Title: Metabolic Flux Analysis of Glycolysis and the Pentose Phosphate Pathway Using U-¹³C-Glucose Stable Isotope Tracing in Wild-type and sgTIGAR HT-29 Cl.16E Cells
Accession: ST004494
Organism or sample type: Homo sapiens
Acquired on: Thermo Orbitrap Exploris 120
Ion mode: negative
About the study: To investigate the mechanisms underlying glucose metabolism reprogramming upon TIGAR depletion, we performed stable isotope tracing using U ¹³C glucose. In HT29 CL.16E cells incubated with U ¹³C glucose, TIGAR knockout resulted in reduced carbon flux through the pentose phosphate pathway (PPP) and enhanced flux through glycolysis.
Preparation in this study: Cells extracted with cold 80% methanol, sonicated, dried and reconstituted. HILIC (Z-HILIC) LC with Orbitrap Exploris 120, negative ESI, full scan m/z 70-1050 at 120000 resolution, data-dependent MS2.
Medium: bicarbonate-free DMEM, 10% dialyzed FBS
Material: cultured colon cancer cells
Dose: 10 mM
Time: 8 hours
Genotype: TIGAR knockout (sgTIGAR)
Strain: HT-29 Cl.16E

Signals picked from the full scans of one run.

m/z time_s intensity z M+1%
106.042 286 6.2e5 - -
451.122 286 2.1e5 - -
416.145 287 4.6e5 - -
319.136 287 1.9e6 - -
308.099 287 1.3e6 1 15
311.109 287 9.0e5 1 11
90.019 287 7.8e5 - -
106.042 287 7.7e5 - -
91.050 287 5.0e5 - -
286.124 287 4.5e5 - -
162.068 287 3.7e5 - -
72.993 287 1.9e5 - -
317.129 287 5.8e5 1 33
92.034 287 2.8e5 - -
177.041 288 6.9e5 - -
367.105 288 5.4e5 - -
159.030 288 5.3e5 1 8
85.029 288 4.8e5 - -
99.009 288 4.3e5 - -
185.076 288 3.4e5 - -
71.014 288 2.3e5 - -
242.052 288 2.0e5 - -
284.099 288 2.0e5 - -
614.986 288 1.8e5 - -
359.119 288 9.1e5 1 15
117.019 288 7.0e5 - -
125.024 288 4.7e5 - -
656.997 288 4.7e5 - -
203.087 288 4.6e5 - -
574.994 288 4.5e5 - -
101.024 288 3.8e5 - -
492.991 288 3.1e5 1 15
633.035 288 2.8e5 1 24
672.971 288 2.5e5 - -
590.967 288 2.5e5 - -
97.029 288 2.2e5 - -
427.019 288 2.1e5 - -
821.003 288 2.0e5 1 19
469.029 288 5.1e5 1 18
551.032 288 4.4e5 1 19
410.987 288 4.4e5 - -
112.052 288 4.4e5 - -
739.000 288 2.9e5 1 22
509.022 288 2.4e5 1 19
142.020 288 3.9e5 - -
345.016 288 3.5e5 - -
130.087 288 3.3e5 - -
754.973 288 2.0e5 - -
696.989 288 1.8e5 - -
387.026 289 8.7e5 - -
105.039 289 5.3e5 - -
116.972 289 3.2e5 - -
278.981 289 5.0e5 - -
112.052 289 4.1e5 - -
116.972 290 3.2e5 - -
143.991 290 6.7e5 - -
116.929 291 1.2e6 - -
194.906 291 9.1e5 - -
116.072 291 3.1e5 - -
347.103 292 2.2e5 1 15
91.050 294 3.7e5 - -
143.991 294 7.8e5 - -
179.056 294 6.1e5 - -
91.050 296 3.5e5 - -
203.023 296 2.2e5 - -
92.034 296 2.1e5 - -
328.984 297 2.1e5 - -
89.024 297 3.1e5 - -
116.973 297 3.8e5 - -
194.906 298 9.2e5 - -
154.947 298 1.8e5 - -
168.025 299 7.5e5 1 4
314.062 300 3.7e5 - -
168.025 300 1.0e6 1 3
374.083 300 5.3e5 1 5
456.087 300 1.9e5 - -
286.060 300 1.9e5 - -
91.050 301 3.8e5 - -
119.947 301 1.9e5 - -
194.906 302 9.9e5 - -
116.929 303 9.3e5 - -
116.973 303 3.5e5 - -
92.034 303 2.3e5 - -
116.929 303 8.8e5 - -
134.895 303 3.7e5 - -
265.033 304 3.3e5 - -
92.034 304 2.2e5 - -
103.004 304 4.0e5 - -
78.959 305 2.9e5 - -
116.973 305 3.2e5 - -
103.004 306 3.7e5 - -
217.059 306 2.2e5 - -
114.056 306 4.2e5 - -
185.057 306 4.8e5 1 15
187.063 306 2.7e5 - -
92.034 306 2.5e5 - -
140.012 307 1.9e6 - -
272.007 307 3.2e5 - -
400.037 307 2.9e5 1 13
158.046 307 2.3e5 - -
78.959 307 9.5e5 - -
615.093 307 7.2e5 1 21
925.162 307 6.5e5 1 26
378.055 307 5.2e5 1 11
473.068 307 2.7e5 - -
704.098 307 2.5e5 - -
382.122 307 2.2e5 - -
536.064 307 2.0e5 - -
313.135 307 1.9e5 - -
454.097 307 1.9e5 - -
152.996 307 1.4e6 1 5
688.124 307 1.3e6 1 20
217.059 307 1.2e6 - -
533.089 307 9.8e5 1 15
201.071 307 7.5e5 1 6
313.974 307 5.3e5 1 12
770.127 307 5.1e5 1 20
697.096 307 4.4e5 1 14
429.104 307 3.9e5 - -
903.181 307 3.8e5 1 20
666.143 307 3.7e5 1 15
467.060 307 3.4e5 - -
236.031 307 3.2e5 - -
215.046 307 2.9e5 - -
852.131 307 2.8e5 1 27
435.173 307 2.4e5 - -
555.072 307 1.9e5 1 20
202.079 307 7.8e5 1 19
112.052 307 5.1e5 - -
203.087 307 3.8e5 - -
556.165 307 3.2e5 1 36
195.051 307 3.0e5 - -
779.099 307 2.3e5 1 25
771.284 307 2.2e5 - -
568.205 308 1.4e6 1 7
130.087 308 3.1e5 - -
580.165 308 2.1e5 1 32
324.094 308 1.9e5 - -
688.207 308 1.8e5 - -
607.184 308 8.7e5 1 23
168.989 308 7.1e5 - -
460.058 308 4.5e5 1 13
443.141 308 2.1e5 1 24
154.062 308 7.9e5 - -
542.061 308 3.7e5 - -
203.023 308 2.4e5 - -
624.064 308 1.9e5 1 24
416.145 309 8.9e5 - -
116.929 309 9.0e5 - -
116.972 309 3.0e5 - -
194.906 310 9.6e5 - -
345.015 310 1.9e5 - -
387.026 310 4.8e5 1 13
410.987 310 2.9e5 1 12
447.034 310 2.4e5 - -
551.032 310 2.1e5 - -
656.997 310 1.9e5 - -
305.023 311 6.2e5 - -
469.029 311 2.6e5 1 17
143.991 311 6.9e5 - -
116.972 311 3.4e5 - -
492.991 311 1.8e5 - -
223.020 312 4.0e5 - -
142.020 312 2.2e5 - -
574.994 312 2.2e5 - -
201.026 312 1.5e6 - -
194.906 312 1.1e6 - -
116.929 312 8.5e5 - -
119.947 312 1.8e5 - -
154.062 313 8.0e5 - -
432.043 313 6.2e5 - -
134.895 313 5.1e5 - -
514.047 313 4.0e5 1 14
434.050 313 2.1e5 - -
596.050 313 1.9e5 - -
352.047 313 4.0e5 - -
701.088 313 3.4e5 1 27
683.120 314 2.3e5 - -
334.072 314 1.1e6 1 12
351.072 314 9.4e5 - -
408.008 314 6.0e5 - -
216.981 314 4.9e5 - -
527.000 314 4.9e5 - -
352.076 314 4.7e5 1 39
660.135 314 4.4e5 - -
990.202 314 3.4e5 - -
115.004 314 2.6e5 - -
968.219 314 2.4e5 - -
406.002 314 1.8e6 1 18
193.026 314 1.4e6 1 24
638.153 314 1.3e6 - -
346.056 314 1.0e6 1 16
661.139 314 5.5e5 - -
964.208 314 3.3e5 1 42
653.140 314 2.8e5 - -
242.078 314 2.2e5 - -
1010.176 314 2.0e5 - -
143.046 314 1.7e6 - -
160.007 314 1.5e6 - -
276.102 314 1.4e6 - -
312.086 314 1.0e6 - -
613.160 314 9.3e5 1 22
196.036 314 7.9e5 - -
640.160 314 7.8e5 - -
309.082 314 7.7e5 - -
332.072 314 7.6e5 - -
292.079 314 6.9e5 - -
179.046 314 5.9e5 - -
331.069 314 5.6e5 - -
641.163 314 5.4e5 1 55
203.082 314 4.1e5 - -
305.045 314 3.8e5 - -
333.075 314 3.7e5 - -
115.022 314 2.9e5 - -
146.046 314 2.4e5 - -
70.572 314 2.2e5 - -
86.025 314 2.2e5 - -
658.156 314 1.9e5 - -
95.025 314 1.9e5 - -
410.015 314 1.8e5 - -
191.020 315 1.8e6 1 12
203.087 315 1.8e6 - -
128.035 315 1.6e6 1 8
201.071 315 1.3e6 - -
256.085 315 1.1e6 1 25
78.959 315 1.1e6 - -
210.088 315 9.1e5 - -
195.033 315 8.5e5 - -
277.106 315 5.9e5 1 28
258.092 315 5.3e5 1 26
76.520 315 5.2e5 - -
651.116 315 3.9e5 - -
130.087 315 3.8e5 - -
986.190 315 3.6e5 1 48
110.985 315 3.5e5 - -
293.083 315 3.1e5 - -
231.044 315 3.0e5 - -
87.009 315 2.9e5 - -
228.099 315 2.7e5 - -
197.040 315 2.2e5 - -
310.102 315 1.9e5 - -
273.086 315 1.9e5 - -
1008.171 315 1.9e5 - -
74.024 315 1.9e5 - -
657.124 315 1.7e6 1 21
177.034 315 1.5e6 - -
111.009 315 9.4e5 - -
133.014 315 7.4e5 - -
681.114 315 6.0e5 - -
344.032 315 5.9e5 - -
615.167 315 4.9e5 1 44
966.214 315 4.1e5 1 51
112.012 315 4.1e5 - -
528.004 315 3.9e5 - -
197.057 315 2.6e5 - -
162.014 315 2.6e5 - -
212.095 315 2.6e5 - -
695.080 315 2.2e5 - -
114.019 315 2.2e5 - -
171.041 315 1.9e5 - -
305.715 315 1.8e5 - -
970.226 315 1.8e5 - -
404.007 315 1.8e5 - -
639.156 315 1.5e6 - -
391.093 315 1.3e6 1 14
659.132 315 1.2e6 - -
325.991 315 1.1e6 - -
382.122 315 9.3e5 - -
113.016 315 4.1e5 - -
135.021 315 4.0e5 - -
136.024 315 3.6e5 - -
662.141 315 3.5e5 1 57
267.072 315 3.4e5 - -
137.028 315 3.0e5 - -
653.123 315 2.6e5 - -
346.039 315 2.6e5 - -
673.098 315 2.3e5 - -
116.026 315 2.0e5 - -
306.440 315 1.9e5 - -
989.199 316 2.7e5 - -
179.041 316 1.9e5 - -
679.106 316 8.3e5 1 32
120.032 316 2.7e5 - -
256.236 316 1.9e5 - -
675.105 316 1.8e5 - -
161.046 316 1.5e6 - -
669.134 316 7.4e5 1 22
112.052 316 5.9e5 - -
99.045 316 5.8e5 - -
187.025 316 5.5e5 - -
674.151 316 4.4e5 1 48
167.066 316 3.9e5 - -
410.062 316 2.4e5 - -
274.483 316 2.4e5 - -
366.014 316 2.3e5 - -
125.024 316 2.2e5 - -
350.040 316 1.2e6 - -
168.989 316 7.3e5 - -
664.118 316 7.2e5 1 25
521.983 316 3.2e5 - -
273.981 316 2.2e5 - -
448.017 316 1.9e5 - -
432.043 317 7.5e5 1 13
703.095 317 2.5e5 - -
682.116 317 2.2e5 - -
101.024 317 2.0e5 - -
201.026 317 1.5e6 - -
514.047 317 3.4e5 - -
321.130 317 4.2e5 - -
194.906 317 8.2e5 - -
596.050 317 1.9e5 - -
146.966 318 1.4e6 - -
154.062 318 7.4e5 - -
203.023 318 2.3e5 - -
223.020 318 2.0e5 - -
387.026 318 1.9e5 - -
116.972 318 1.8e5 - -
239.040 318 3.4e5 - -
143.991 318 2.7e5 - -
78.959 318 4.7e5 - -
640.194 319 2.1e5 - -
729.093 319 1.8e5 - -
567.053 319 4.7e5 1 16
148.052 319 3.1e5 - -
684.084 319 6.0e5 1 32
649.056 319 2.7e5 - -
644.039 319 2.7e5 1 22
754.139 319 2.2e5 1 50
654.073 319 1.9e5 1 39
689.101 320 5.9e5 1 21
562.036 320 5.9e5 1 20
744.105 320 4.4e5 1 26
694.117 320 3.9e5 1 42
572.069 320 3.4e5 1 30
749.122 320 3.1e5 1 32
195.033 320 1.9e5 - -
134.895 320 5.3e5 - -
544.067 320 3.9e5 - -
233.030 320 3.3e5 - -
548.080 320 2.7e5 - -
666.115 320 2.3e5 - -
73.567 320 2.2e5 - -
74.125 320 2.2e5 - -
320.083 320 9.1e5 1 30
231.023 320 6.7e5 - -
111.009 320 6.2e5 - -
549.084 320 5.5e5 - -
671.132 320 3.2e5 - -
322.090 320 3.0e5 - -
235.037 320 2.0e5 - -
100.934 320 1.5e6 - -
104.063 320 8.4e5 - -
185.977 320 5.0e5 - -
136.024 320 4.6e5 - -
250.031 320 2.6e5 - -
305.045 320 2.5e5 - -
406.002 320 2.1e5 - -
840.167 320 2.1e5 - -
106.069 321 1.5e6 - -
129.039 321 1.5e6 - -
863.152 321 2.7e5 - -
819.189 321 2.2e5 1 39
809.155 321 2.1e5 - -
196.036 321 1.1e6 - -
245.971 321 7.0e5 - -
836.154 321 6.7e5 1 42
831.137 321 6.4e5 1 24
114.019 321 4.8e5 - -
135.021 321 4.7e5 - -
841.171 321 4.3e5 1 52
858.135 321 3.9e5 1 27
195.051 321 3.8e5 - -
853.119 321 3.0e5 - -
814.172 321 3.0e5 - -
183.971 321 1.7e6 1 9
133.014 321 1.2e6 1 12
322.104 321 9.5e5 - -
186.981 321 5.7e5 - -
340.073 321 5.4e5 - -
323.108 321 4.5e5 - -
421.158 321 3.7e5 - -
87.009 321 3.1e5 - -
451.096 321 2.9e5 - -
530.087 321 2.6e5 - -
377.025 321 2.4e5 - -
345.089 321 2.3e5 - -
203.020 321 2.2e5 - -
375.019 321 1.9e5 - -
88.988 321 1.9e5 - -
168.028 322 1.7e6 1 8
318.091 322 1.6e6 - -
200.986 322 1.6e6 1 9
201.071 322 1.3e6 1 12
339.070 322 1.2e6 - -
321.101 322 1.2e6 - -
341.076 322 1.1e6 - -
185.977 322 1.0e6 1 11
113.016 322 9.7e5 - -
359.045 322 6.5e5 1 33
231.099 322 6.4e5 - -
